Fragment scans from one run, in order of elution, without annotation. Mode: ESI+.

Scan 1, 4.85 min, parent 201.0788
dominant, 33-100% | 136.932
intermediate, 8-33% | 74.059, 84.960, 98.973, 105.005, 118.921, 122.950, 128.985, 140.958, 146.899, 148.956, 151.020, 168.955
minor, 0-8% | 56.966, 80.946, 102.967, 110.975, 132.977, 134.940, 136.996, 138.180, 150.970, 174.876, 183.034

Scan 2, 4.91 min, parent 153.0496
dominant, 33-100% | 84.961, 88.952, 102.942, 105.007, 120.955, 122.968, 136.931
intermediate, 8-33% | 55.934, 74.930, 82.979, 84.995, 88.905, 90.995, 92.992, 93.014, 96.998, 104.957, 106.991, 119.005, 121.004, 123.969, 134.942, 135.010, 135.029, 148.960
minor, 0-8% | 72.983, 77.015, 98.000, 102.993, 103.015, 114.916, 116.928, 118.922, 130.949, 133.022

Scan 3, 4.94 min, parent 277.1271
dominant, 33-100% | 124.991, 145.019, 168.980, 198.906, 213.072, 245.099, 259.115, 277.129
intermediate, 8-33% | 84.958, 88.951, 96.995, 100.991, 162.935, 178.918, 180.897, 193.909, 194.858, 200.915, 204.903, 212.828, 226.909, 231.056, 240.947, 241.049, 259.193, 260.184, 270.829
minor, 0-8% | 168.924, 174.825, 193.934, 203.088, 227.869, 241.110, 260.207, 270.854, 272.852

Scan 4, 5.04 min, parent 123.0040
dominant, 33-100% | 58.954, 90.904, 90.980
intermediate, 8-33% | 56.991, 60.987, 62.980, 64.997, 72.987, 74.931, 75.003, 76.926, 76.995, 89.962, 90.959, 92.993, 95.007, 95.058, 104.960
minor, 0-8% | 59.091, 62.995, 91.015, 118.922

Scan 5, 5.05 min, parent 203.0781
dominant, 33-100% | 99.029, 152.980, 157.072, 203.076
intermediate, 8-33% | 74.059, 81.017, 84.959, 95.988, 97.013, 108.994, 122.972, 128.957, 136.930, 139.056, 142.928, 145.034, 164.926, 166.996, 170.991
minor, 0-8% | 68.984, 77.037, 83.031, 100.032, 101.044, 106.973, 108.966, 112.962, 136.991, 138.934, 142.120, 144.949, 153.908, 154.950, 170.964, 171.039, 184.876

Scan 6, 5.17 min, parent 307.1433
dominant, 33-100% | 115.006, 173.048, 257.103, 307.142
intermediate, 8-33% | 56.965, 86.094, 92.016, 99.080, 112.990, 156.099, 171.034, 176.880, 191.083, 196.875, 204.906, 211.024, 217.856, 221.055, 224.973, 241.021, 242.945, 257.903, 260.051, 262.889, 270.841, 270.906, 275.107, 289.014, 290.174
minor, 0-8% | 95.047, 231.010, 242.876, 243.891, 247.085, 256.833, 256.894

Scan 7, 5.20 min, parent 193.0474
dominant, 33-100% | 84.960, 99.029
intermediate, 8-33% | 56.964, 70.979, 77.039, 92.057, 103.016, 118.917, 119.006, 122.964, 128.965, 131.005, 133.087, 135.043, 136.111, 136.934, 139.004, 139.062, 146.961, 147.003, 174.956, 193.044
minor, 0-8% | 80.948, 83.023, 99.063, 102.126, 127.954, 134.065, 137.909, 144.995, 146.161, 154.970, 155.053, 156.953, 157.073, 174.926

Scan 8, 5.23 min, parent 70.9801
dominant, 33-100% | 70.981
intermediate, 8-33% | 58.958

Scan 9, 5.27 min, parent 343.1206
dominant, 33-100% | 173.048, 209.025, 307.144
minor, 0-8% | 115.004, 171.036, 209.945, 224.922, 264.917, 286.821

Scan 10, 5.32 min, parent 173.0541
dominant, 33-100% | 84.959, 115.094, 136.929, 144.980, 154.976, 156.111, 157.017, 171.035
intermediate, 8-33% | 83.019, 106.960, 122.913, 140.922, 141.000, 141.159, 154.935, 163.876
minor, 0-8% | 147.108, 157.044

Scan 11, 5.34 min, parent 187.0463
dominant, 33-100% | 68.983, 124.964, 136.932, 138.979
intermediate, 8-33% | 76.930, 86.993, 112.971, 118.921, 125.044, 141.042, 154.941, 156.992, 166.957
minor, 0-8% | 72.092, 84.959, 99.944, 107.960, 111.049, 111.091, 113.011, 117.012, 118.965, 122.952, 134.942, 137.011, 137.169, 154.963, 168.878, 168.996

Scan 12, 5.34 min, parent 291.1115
dominant, 33-100% | 259.115
intermediate, 8-33% | 85.031, 115.008, 173.049, 272.930
minor, 0-8% | 112.993, 138.051, 141.005, 146.930, 157.080, 165.913, 171.032, 184.888, 185.067, 189.891, 192.951, 194.959, 210.907, 212.100, 212.894, 213.018, 224.883, 228.955, 229.927, 236.853, 240.851, 240.914, 241.006, 241.032, 244.956, 255.931, 273.090

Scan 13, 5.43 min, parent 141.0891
dominant, 33-100% | 60.958, 60.986, 76.929, 76.997, 79.013, 83.014, 90.976, 92.955, 122.914
intermediate, 8-33% | 58.954, 68.984, 69.980, 78.987, 79.052, 83.032, 92.933, 102.943, 108.978, 109.025
minor, 0-8% | 70.010, 79.983, 83.043, 90.997, 123.082

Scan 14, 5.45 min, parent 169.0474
dominant, 33-100% | 136.932
intermediate, 8-33% | 88.997, 118.920, 122.950, 151.033
minor, 0-8% | 56.963, 78.986, 90.902, 90.946, 93.000, 105.022, 119.003, 123.005, 152.905, 159.028

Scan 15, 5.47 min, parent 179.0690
dominant, 33-100% | 58.063, 79.051, 106.028, 116.991, 120.056, 126.011, 131.007, 132.904, 146.961, 147.003, 160.919, 160.939, 161.024, 179.072
intermediate, 8-33% | 81.951, 87.955, 118.984, 134.969, 136.927, 143.039, 146.935, 147.049, 148.962
minor, 0-8% | 106.079, 120.088, 132.837, 132.957, 161.151

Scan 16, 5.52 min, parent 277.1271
dominant, 33-100% | 259.117, 277.124
intermediate, 8-33% | 56.965, 84.961, 84.996, 159.068, 162.938, 186.990, 201.073, 232.885, 240.944, 245.098
minor, 0-8% | 88.949, 98.973, 126.967, 168.974, 181.017, 189.048, 198.902, 204.890, 208.908, 208.936, 213.072, 220.842, 222.913, 224.908, 226.904, 227.024, 227.880, 231.133, 244.949, 257.032, 258.884, 259.084, 259.171, 260.123

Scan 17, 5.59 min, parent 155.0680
dominant, 33-100% | 123.003, 136.931, 155.068
intermediate, 8-33% | 84.958, 122.930, 123.927, 131.980, 136.951, 139.049
minor, 0-8% | 60.987, 94.972, 95.009, 123.967

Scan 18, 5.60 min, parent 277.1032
dominant, 33-100% | 124.991, 145.019, 169.016, 189.044, 233.073, 259.115, 277.100
intermediate, 8-33% | 56.965, 70.978, 84.956, 84.993, 100.989, 126.968, 135.115, 140.990, 150.971, 174.030, 178.960, 197.009, 208.924, 224.881, 226.902, 226.931, 231.059, 269.130
minor, 0-8% | 102.088, 128.981, 139.007, 163.113, 174.873, 207.875, 212.829, 214.954, 233.841, 258.916, 259.076

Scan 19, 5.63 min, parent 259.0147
dominant, 33-100% | 74.932, 84.961, 84.998, 124.990, 150.916, 150.969, 153.025, 154.893, 171.032, 184.005, 187.058, 194.864, 197.016, 198.993, 214.899, 217.954
intermediate, 8-33% | 134.946, 140.984, 146.961, 151.024, 155.000, 164.909, 169.016, 182.914, 194.055, 194.911, 194.937, 197.228, 198.932, 208.946, 222.913, 227.091, 236.879, 240.946
minor, 0-8% | 197.046, 214.969

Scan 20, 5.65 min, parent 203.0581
dominant, 33-100% | 139.002, 152.978
intermediate, 8-33% | 56.966, 84.961, 100.991, 111.007, 122.969, 134.941, 136.931, 136.986, 138.964, 149.917, 150.909, 185.007
minor, 0-8% | 68.995, 74.928, 104.959, 106.973, 114.948, 128.985, 130.064, 140.937, 146.960, 166.941, 166.996, 168.792, 170.903, 170.937, 170.992, 171.053, 171.153

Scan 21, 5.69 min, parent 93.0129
dominant, 33-100% | 93.013
intermediate, 8-33% | 75.004
minor, 0-8% | 60.951, 60.985, 61.027, 63.000, 70.025, 74.932, 76.930, 76.945, 90.999

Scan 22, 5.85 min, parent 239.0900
dominant, 33-100% | 57.068, 58.063, 71.049, 84.960, 118.991, 131.952, 143.041, 162.972, 178.969, 179.016, 188.908, 192.967, 220.958
intermediate, 8-33% | 58.958, 61.008, 110.071, 114.985, 125.022, 132.886, 136.933, 162.898, 162.945, 171.885, 174.929, 176.950, 183.046, 194.862
minor, 0-8% | 74.931, 119.049, 221.986, 234.734

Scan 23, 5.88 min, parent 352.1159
dominant, 33-100% | 176.957, 204.001, 222.011, 352.119
intermediate, 8-33% | 176.164, 236.027, 278.073, 293.037, 307.053
minor, 0-8% | 58.066, 84.079, 97.967, 112.993, 134.898, 169.054, 187.067, 205.009, 213.007, 223.006, 223.027, 225.077, 227.099, 229.020, 237.006, 256.121, 263.058, 277.029, 278.034, 283.879, 295.967, 302.889, 308.053, 310.886, 334.097, 336.145, 348.035

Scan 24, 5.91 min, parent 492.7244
dominant, 33-100% | 492.724
intermediate, 8-33% | 336.147
minor, 0-8% | 337.148, 481.140

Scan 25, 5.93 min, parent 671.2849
dominant, 33-100% | 314.163, 651.277
intermediate, 8-33% | 336.145, 652.278
minor, 0-8% | 320.952, 338.119, 366.011, 496.121, 514.168, 521.179, 535.169

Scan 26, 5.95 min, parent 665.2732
dominant, 33-100% | 665.272
minor, 0-8% | 350.760, 352.115, 354.113, 405.067, 489.718, 535.851, 646.292, 646.791, 647.316, 647.370, 652.951, 653.771, 653.953

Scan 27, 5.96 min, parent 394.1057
dominant, 33-100% | 336.146
intermediate, 8-33% | 198.148, 337.148
minor, 0-8% | 75.046, 85.085, 160.988, 176.164, 178.955, 219.129, 222.013, 223.013, 237.026, 245.981, 263.989, 280.068, 342.954, 352.111, 354.106, 358.125, 385.970

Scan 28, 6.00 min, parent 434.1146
dominant, 33-100% | 336.146, 416.100
intermediate, 8-33% | 84.081, 166.051, 180.968, 245.997, 286.003, 314.171, 337.149, 342.024, 352.110, 359.023, 360.040, 360.071
minor, 0-8% | 58.066, 80.947, 157.073, 160.989, 177.165, 198.147, 206.031, 222.009, 277.055, 278.062, 287.961, 304.011, 315.160, 324.037, 338.131, 351.964, 352.897, 363.955, 367.089, 384.080, 397.953, 420.036

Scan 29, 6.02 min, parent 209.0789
dominant, 33-100% | 57.068, 84.080, 120.927, 149.919, 158.947, 158.989, 176.960, 177.063, 203.997, 209.078
intermediate, 8-33% | 56.963, 58.064, 75.017, 84.957, 103.014, 106.076, 112.994, 126.947, 131.001, 134.877, 136.939, 153.043, 158.976, 172.954, 190.177, 190.855
minor, 0-8% | 149.957, 159.040, 159.954, 160.957, 184.058, 188.946, 190.939, 198.763, 204.025

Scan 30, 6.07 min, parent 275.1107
dominant, 33-100% | 275.110
intermediate, 8-33% | 242.916, 243.082
minor, 0-8% | 68.993, 161.052, 194.896, 199.096, 199.111, 210.829, 219.075, 240.890, 242.827, 242.855, 243.048, 243.945, 243.978, 256.860, 256.940, 256.982, 257.003, 257.047, 266.021

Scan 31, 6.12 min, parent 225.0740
dominant, 33-100% | 84.960, 160.940, 176.947, 192.939, 225.074
intermediate, 8-33% | 85.081, 105.057, 140.960, 162.908, 166.050, 175.896, 176.991, 178.932, 184.063, 188.932, 194.137, 222.011
minor, 0-8% | 120.907, 170.965, 172.999, 178.874

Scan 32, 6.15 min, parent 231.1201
dominant, 33-100% | 231.121
intermediate, 8-33% | 84.961, 150.963, 153.023
minor, 0-8% | 74.930, 106.976, 143.016, 150.997, 154.918, 154.949, 155.975, 156.888, 168.963, 180.922, 180.974, 181.902, 182.975, 184.969, 194.926, 199.033, 200.095, 201.142, 222.141

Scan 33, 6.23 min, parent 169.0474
dominant, 33-100% | 136.931
intermediate, 8-33% | 103.013, 118.920, 119.008, 133.024
minor, 0-8% | 61.040, 82.979, 88.995, 106.951, 107.922, 110.993, 118.963, 136.974, 145.018

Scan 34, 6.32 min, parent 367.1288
dominant, 33-100% | 321.124
intermediate, 8-33% | 233.069, 277.097
minor, 0-8% | 145.017, 189.044, 259.085

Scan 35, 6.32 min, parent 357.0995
dominant, 33-100% | 321.123
intermediate, 8-33% | 233.068, 277.097
minor, 0-8% | 189.044, 259.087, 319.106

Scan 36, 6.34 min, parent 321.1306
dominant, 33-100% | 189.042, 233.071, 277.097
intermediate, 8-33% | 145.018, 203.064, 208.949, 215.061, 253.833, 271.845, 284.882, 289.125, 303.106, 303.145
minor, 0-8% | 166.086, 201.072, 214.918, 231.049, 233.876, 256.908, 257.102, 257.849, 259.089, 267.057, 271.005, 273.093, 275.075, 285.881, 294.803, 302.872

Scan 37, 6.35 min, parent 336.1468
dominant, 33-100% | 160.988, 198.146, 206.047, 336.146
intermediate, 8-33% | 99.094, 304.146
minor, 0-8% | 82.944, 102.090, 115.085, 121.027, 153.087, 156.131, 176.165, 185.118, 188.036, 194.858, 195.105, 209.973, 240.904, 250.900, 258.971, 260.832, 272.877, 275.846, 278.089, 286.905, 287.104, 291.085, 303.138, 304.892, 318.917, 319.140

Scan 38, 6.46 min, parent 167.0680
dominant, 33-100% | 74.930, 84.960, 88.952, 104.950, 105.010, 120.955
intermediate, 8-33% | 58.942, 86.957, 91.055, 95.033, 98.987, 102.942, 116.958, 118.939, 118.988, 123.942, 134.917, 136.983, 141.940, 146.936, 148.959
minor, 0-8% | 91.071, 91.085, 104.973, 105.060, 121.059, 133.063

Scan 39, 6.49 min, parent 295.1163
dominant, 33-100% | 136.073, 162.043, 207.100, 295.118
intermediate, 8-33% | 88.978, 123.099, 124.990, 134.097, 156.136, 164.919, 167.053, 182.928, 186.939, 186.992, 223.097, 224.914, 226.831, 226.907, 226.965, 227.922, 230.955, 233.878, 234.908, 244.905, 244.972, 259.041, 259.098, 276.850, 276.876, 276.907
minor, 0-8% | 153.055, 186.902, 193.857, 212.936, 227.864, 245.041

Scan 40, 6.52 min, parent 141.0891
dominant, 33-100% | 76.927, 82.963
intermediate, 8-33% | 58.953, 60.955, 62.979, 79.015, 89.936, 94.945, 98.093, 108.974, 122.994, 141.088
minor, 0-8% | 76.959, 76.972, 95.121, 107.984, 108.111, 122.916

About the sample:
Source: Mus musculus
Acquired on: 6545 Q-TOF LC/MS
Treatment: untreated control
Material: bronchoalveolar lavage fluid
Latitude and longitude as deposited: 40.00 N, 83.02 W
Extract: chloroform-methanol-water (1:3:1)
Health: healthy
Study: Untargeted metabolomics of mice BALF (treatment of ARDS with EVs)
